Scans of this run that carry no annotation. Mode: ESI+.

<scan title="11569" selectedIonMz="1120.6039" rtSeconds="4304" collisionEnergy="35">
<mass>511.9440 551.7397 878.1439 883.0881 950.4076 990.2340 1111.2240 1112.4009</mass>
<intensity>0.54 0.17 0.45 0.21 0.23 1.00 0.92 0.52</intensity>
</scan>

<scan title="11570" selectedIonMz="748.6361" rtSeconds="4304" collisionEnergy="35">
<mass>240.2912 284.0673 326.2636 579.6068 606.5238 609.0932 612.6475 614.8718 624.4124 658.3101 672.7994 678.5473 703.5455 730.2874 731.4737</mass>
<intensity>0.21 0.07 0.06 0.07 0.12 0.32 0.06 0.38 0.13 0.63 0.11 0.19 0.40 0.23 1.00</intensity>
</scan>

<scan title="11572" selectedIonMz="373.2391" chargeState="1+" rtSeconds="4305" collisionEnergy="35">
<mass>146.9198 159.0578 162.9052 202.9438 235.1109 271.3295 279.2740 281.1090 311.2198 314.0305 329.3722 337.4072 355.2758 356.0929</mass>
<intensity>0.04 0.03 0.02 0.03 0.03 0.09 0.12 0.06 0.06 0.03 0.02 0.13 1.00 0.06</intensity>
</scan>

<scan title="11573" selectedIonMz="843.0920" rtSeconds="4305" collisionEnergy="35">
<mass>441.4500 799.2560 807.0933 812.1898 823.7339 824.4941</mass>
<intensity>0.96 0.97 1.00 0.25 1.00 0.27</intensity>
</scan>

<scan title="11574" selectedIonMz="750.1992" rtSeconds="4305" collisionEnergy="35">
<mass>341.1241 381.8589 408.3605 445.1002 461.3852 469.2990 551.4924 559.8035 560.7456 604.6883 691.1107 708.9575 716.0785 723.9703 732.4223</mass>
<intensity>0.18 0.43 0.11 0.20 0.07 0.30 0.29 0.40 0.22 0.28 1.00 0.27 0.09 0.17 0.65</intensity>
</scan>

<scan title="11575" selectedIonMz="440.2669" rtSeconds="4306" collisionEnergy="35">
<mass>149.1002 150.1586 175.1385 187.2103 207.1543 227.1837 259.1597 282.9920 313.2889 342.3047 353.3275 354.7563 359.2451 363.1595 367.1303 377.3811 379.2322 386.9824 393.9215 395.4799 396.7966 405.1444 419.2182 421.7108 422.3697 423.3248 430.4324 432.2930</mass>
<intensity>0.08 0.14 0.08 0.12 0.07 0.08 0.07 0.08 0.17 0.12 0.14 0.35 0.08 0.21 0.19 0.09 0.08 0.20 0.25 0.08 0.11 0.07 0.10 0.13 1.00 0.13 0.11 0.21</intensity>
</scan>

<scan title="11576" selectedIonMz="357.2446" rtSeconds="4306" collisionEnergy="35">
<mass>161.0951 208.9507 227.0317 243.2187 245.2195 263.2856 267.0352 280.7903 311.2089 313.9354 315.9594 321.3360 328.1103 339.2628</mass>
<intensity>0.04 0.03 0.02 0.02 0.06 0.06 0.04 0.02 0.03 0.03 0.05 0.08 0.03 1.00</intensity>
</scan>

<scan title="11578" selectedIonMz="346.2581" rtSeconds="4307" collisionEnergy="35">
<mass>137.0317 146.8861 150.9317 164.8372 166.9584 175.1767 178.8787 183.0721 201.2011 204.9637 223.1066 235.0775 239.1312 241.1562 247.2499 249.2686 253.0074 257.2621 259.1297 275.2078 293.2227 297.2912 301.3408 311.1516 314.9255 328.3364 329.0668 337.3485</mass>
<intensity>0.06 0.06 0.10 0.06 0.08 0.21 0.10 0.13 0.08 0.07 0.24 0.11 0.18 0.11 0.24 0.10 0.12 0.13 0.12 1.00 0.51 0.29 0.07 0.11 0.22 0.52 0.35 0.18</intensity>
</scan>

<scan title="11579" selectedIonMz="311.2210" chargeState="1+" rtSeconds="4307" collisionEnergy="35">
<mass>132.9444 209.1679 211.1735 253.1075 265.2278 274.9515 293.1855</mass>
<intensity>0.03 0.02 0.03 0.02 0.04 0.04 1.00</intensity>
</scan>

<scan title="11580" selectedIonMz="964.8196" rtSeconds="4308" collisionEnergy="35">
<mass>341.8002 840.0353 855.6393 858.4235</mass>
<intensity>0.10 1.00 0.57 0.51</intensity>
</scan>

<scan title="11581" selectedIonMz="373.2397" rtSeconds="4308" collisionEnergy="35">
<mass>123.8887 135.1010 145.0089 178.8559 185.2218 208.1364 210.8466 215.1171 225.2762 237.1603 238.9596 243.1578 255.3014 265.2119 279.1665 285.1332 291.2877 302.7661 324.2805 325.3533 327.1987 329.0143 331.9886 337.2243 341.9320 355.2021 356.0232</mass>
<intensity>0.04 0.03 0.09 0.03 0.05 0.03 0.03 0.04 0.03 0.05 0.10 0.07 0.06 0.11 0.10 0.09 0.03 0.03 0.06 0.04 0.15 0.03 0.08 0.11 0.05 1.00 0.08</intensity>
</scan>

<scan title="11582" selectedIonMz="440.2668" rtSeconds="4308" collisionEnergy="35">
<mass>169.0318 191.0772 192.0654 199.0464 213.0959 217.1107 245.0315 267.2209 268.1084 280.1850 280.8774 309.2762 312.7473 336.7753 341.3584 351.9467 366.9745 384.8827 387.2622 391.2002 395.7898 399.1417 403.6718 404.9231 417.0446 421.3459 422.2655 423.2266</mass>
<intensity>0.10 0.03 0.06 0.07 0.03 0.45 0.09 0.03 0.04 0.10 0.04 0.09 0.08 0.05 0.08 0.12 0.38 0.04 0.29 0.09 0.35 0.06 0.11 0.42 0.53 1.00 0.40 0.61</intensity>
</scan>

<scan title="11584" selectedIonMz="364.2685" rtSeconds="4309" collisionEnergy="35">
<mass>110.8793 120.8434 127.0832 152.9971 160.9669 168.9957 172.8144 181.1145 183.1413 187.1818 197.1805 207.2470 209.0917 215.0996 230.1430 236.2600 255.2764 277.3277 288.3102 291.2242 295.2316 313.2218 314.2625 315.2979 329.1236 345.8073</mass>
<intensity>0.07 0.18 0.15 0.11 0.25 0.20 0.74 0.40 0.25 1.00 0.21 0.24 0.33 0.14 0.20 0.30 0.28 0.21 0.13 0.11 0.13 0.13 0.34 0.18 0.61 0.79</intensity>
</scan>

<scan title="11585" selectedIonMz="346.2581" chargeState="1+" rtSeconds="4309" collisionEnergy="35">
<mass>163.2135 169.0087 172.9624 174.8371 182.8506 196.9215 203.0282 217.0008 223.0395 225.0885 233.1972 235.1456 241.1778 253.1711 269.2083 271.2463 275.3154 279.2818 282.1734 293.2712 297.1347 306.3076 309.3314 310.3682 311.1164 315.0349 327.6749 329.2294</mass>
<intensity>0.06 0.06 0.12 0.07 0.09 0.06 0.08 0.11 0.17 0.20 0.11 0.12 0.11 0.18 0.06 0.06 1.00 0.05 0.06 0.57 0.19 0.06 0.08 0.31 0.36 0.19 0.31 0.18</intensity>
</scan>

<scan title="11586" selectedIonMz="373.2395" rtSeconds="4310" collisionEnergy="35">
<mass>150.8577 160.0008 195.1659 196.8775 203.1251 210.9701 242.0718 255.3218 258.1787 260.2583 265.2020 279.2625 281.1524 283.2414 297.3082 299.1613 301.2355 309.9008 317.3076 327.2443 328.2338 337.3130 338.7881 355.1697 356.1877</mass>
<intensity>0.02 0.04 0.02 0.03 0.02 0.02 0.03 0.02 0.02 0.02 0.06 0.07 0.09 0.03 0.07 0.05 0.04 0.02 0.02 0.18 0.03 0.05 0.06 1.00 0.07</intensity>
</scan>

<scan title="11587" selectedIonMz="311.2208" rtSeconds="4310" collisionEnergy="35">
<mass>196.9700 209.0971 213.1803 238.9380 251.1688 253.0247 265.2808 270.2267 275.1002 293.2344</mass>
<intensity>0.03 0.02 0.03 0.03 0.04 0.05 0.04 0.02 0.06 1.00</intensity>
</scan>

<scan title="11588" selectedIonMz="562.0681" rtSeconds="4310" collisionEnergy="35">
<mass>196.9273 273.1130 292.9908 299.9540 304.3754 329.2739 348.4331 369.1089 385.1912 387.6945 399.3837 418.9814 425.3091 429.3356 436.1972 440.2797 459.7403 472.8918 476.3912 489.3359 502.3423 513.2271 515.2277 516.1019 518.4189 533.7812 543.2335 544.3148</mass>
<intensity>0.39 0.17 0.12 0.11 0.86 0.38 0.25 0.39 0.56 0.24 0.22 0.26 0.09 0.20 0.39 0.16 0.21 0.35 0.13 0.22 0.45 0.16 0.19 1.00 0.12 0.31 0.20 0.58</intensity>
</scan>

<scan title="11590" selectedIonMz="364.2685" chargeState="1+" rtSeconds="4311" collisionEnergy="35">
<mass>109.0022 126.9122 132.9297 134.9176 141.1811 149.1774 151.1682 153.9824 157.1064 166.9998 187.1474 193.1835 200.8933 211.2703 231.9803 236.9481 238.2485 262.1699 277.2891 279.1023 295.3065 318.9077 320.7250 329.1056 333.1046 336.2426 346.1660 347.1388</mass>
<intensity>0.09 0.06 0.13 0.08 0.15 0.32 0.07 0.06 0.12 0.12 0.09 0.10 0.09 0.10 0.15 0.05 0.16 0.06 0.18 0.05 0.07 0.36 0.18 0.41 0.27 0.05 1.00 0.27</intensity>
</scan>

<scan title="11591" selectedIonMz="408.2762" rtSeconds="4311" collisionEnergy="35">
<mass>155.0772 214.9446 220.9314 229.2180 241.0419 250.9280 265.0165 271.2009 280.0520 282.2083 297.3299 306.2922 311.1831 318.9045 322.7388 329.7026 336.7038 341.2620 355.1927 358.1994 359.0954 364.1412 372.7097 373.4512 380.4639 390.3502 391.3725 400.1992</mass>
<intensity>0.06 0.05 0.05 0.06 0.06 0.10 0.03 0.15 0.04 0.10 0.04 0.03 0.07 0.11 0.04 0.03 0.15 0.14 0.16 0.05 0.14 0.03 0.50 0.09 0.09 1.00 0.06 0.13</intensity>
</scan>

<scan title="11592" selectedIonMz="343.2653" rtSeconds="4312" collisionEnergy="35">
<mass>293.9672 301.3171 302.0592 307.2143 325.2722 326.1967</mass>
<intensity>0.03 0.02 0.02 0.05 1.00 0.02</intensity>
</scan>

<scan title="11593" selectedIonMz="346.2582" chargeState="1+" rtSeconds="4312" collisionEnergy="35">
<mass>123.0735 127.0016 141.0328 155.1048 169.1812 181.0728 183.1533 193.1595 207.2537 208.8789 217.1259 223.1641 227.1866 237.2338 241.2698 251.0291 253.0962 275.3209 288.7700 293.3247 297.0494 305.1305 310.6772 311.3073 314.8781 328.2656 329.1040 337.1421</mass>
<intensity>0.17 0.10 0.27 0.11 0.17 0.11 0.16 0.11 0.47 0.09 0.16 0.25 0.14 0.11 0.25 0.27 0.36 0.96 0.08 0.77 0.15 0.10 0.45 0.11 0.16 1.00 0.42 0.13</intensity>
</scan>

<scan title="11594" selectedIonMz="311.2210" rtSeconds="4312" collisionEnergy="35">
<mass>142.8542 152.8787 163.0688 183.2267 195.1370 251.2943 253.1323 270.1107 275.3204 293.1598</mass>
<intensity>0.02 0.03 0.02 0.03 0.03 0.04 0.05 0.02 0.18 1.00</intensity>
</scan>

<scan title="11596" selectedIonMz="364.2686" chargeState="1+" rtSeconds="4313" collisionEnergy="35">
<mass>127.0077 132.8348 135.0970 139.0570 143.0549 147.1463 151.0847 168.9984 178.9646 184.7924 195.2161 219.2798 235.2110 241.2392 254.1249 259.3231 273.0243 277.1969 279.0315 295.0344 315.2695 319.3838 321.1762 325.9771 328.2733 329.1493 346.0959 347.2055</mass>
<intensity>0.11 0.09 0.08 0.08 0.09 0.18 0.08 0.07 0.16 0.07 0.08 0.13 0.09 0.15 0.06 0.09 0.06 0.24 0.14 0.13 0.07 0.15 0.19 0.08 0.16 0.25 1.00 0.10</intensity>
</scan>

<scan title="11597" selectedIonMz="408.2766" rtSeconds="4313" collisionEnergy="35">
<mass>125.1150 132.9557 206.1232 222.2556 228.9964 230.0969 243.0806 257.3178 259.2977 261.0353 265.2515 278.0806 283.2835 318.7033 323.1982 327.7078 337.3217 350.2482 358.9430 365.3990 367.2242 383.3157 390.4515 391.3120 392.3642 399.8466</mass>
<intensity>0.04 0.03 0.06 0.03 0.04 0.12 0.02 0.06 0.15 0.05 0.08 0.07 0.07 0.03 0.11 0.03 0.23 0.04 0.16 0.02 0.05 0.07 1.00 0.28 0.08 0.14</intensity>
</scan>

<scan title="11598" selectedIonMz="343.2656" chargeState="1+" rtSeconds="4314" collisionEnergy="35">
<mass>301.9476 307.2538 325.3206</mass>
<intensity>0.03 0.03 1.00</intensity>
</scan>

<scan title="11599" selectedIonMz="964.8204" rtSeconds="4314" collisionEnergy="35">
<mass>922.8101</mass>
<intensity>1.00</intensity>
</scan>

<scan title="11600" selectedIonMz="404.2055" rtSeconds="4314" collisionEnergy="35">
<mass>165.9064 193.2310 319.2653 323.0443 337.0856 341.3297 343.2190 355.1396 355.8376 368.9998 372.7016 373.3558 385.9216 387.0600</mass>
<intensity>0.03 0.03 0.05 0.03 0.26 0.08 0.04 0.84 0.02 0.07 0.10 0.03 0.14 1.00</intensity>
</scan>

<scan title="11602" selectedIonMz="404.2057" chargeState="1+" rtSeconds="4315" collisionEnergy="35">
<mass>214.9798 272.9855 280.7651 306.0834 337.2569 341.3584 355.1439 359.2660 368.6691 369.3787 372.8921 373.7947 384.2018 385.2306 387.1942</mass>
<intensity>0.04 0.02 0.02 0.03 0.32 0.07 0.87 0.05 0.04 0.09 0.07 0.02 0.03 0.02 1.00</intensity>
</scan>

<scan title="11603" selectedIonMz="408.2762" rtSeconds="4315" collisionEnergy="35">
<mass>125.1125 134.9023 185.0037 191.7883 205.1143 208.8703 221.1611 227.2360 249.1144 264.9100 281.0991 292.1679 296.8525 312.9399 316.3022 337.1725 341.2306 346.2183 359.6549 362.4184 363.9301 367.2957 372.6957 373.3344 381.1321 387.8041 390.4528 391.4439</mass>
<intensity>0.07 0.05 0.06 0.05 0.05 0.12 0.05 0.05 0.03 0.20 0.03 0.04 0.13 0.14 0.13 0.39 0.24 0.02 0.04 0.06 0.07 0.08 0.11 0.11 0.06 0.03 1.00 0.26</intensity>
</scan>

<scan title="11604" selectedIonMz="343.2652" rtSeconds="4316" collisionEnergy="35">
<mass>307.2641 325.2742</mass>
<intensity>0.03 1.00</intensity>
</scan>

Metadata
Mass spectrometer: LTQ-FT (Thermo Fisher Scientific)
Sample: blank or medium control
Title: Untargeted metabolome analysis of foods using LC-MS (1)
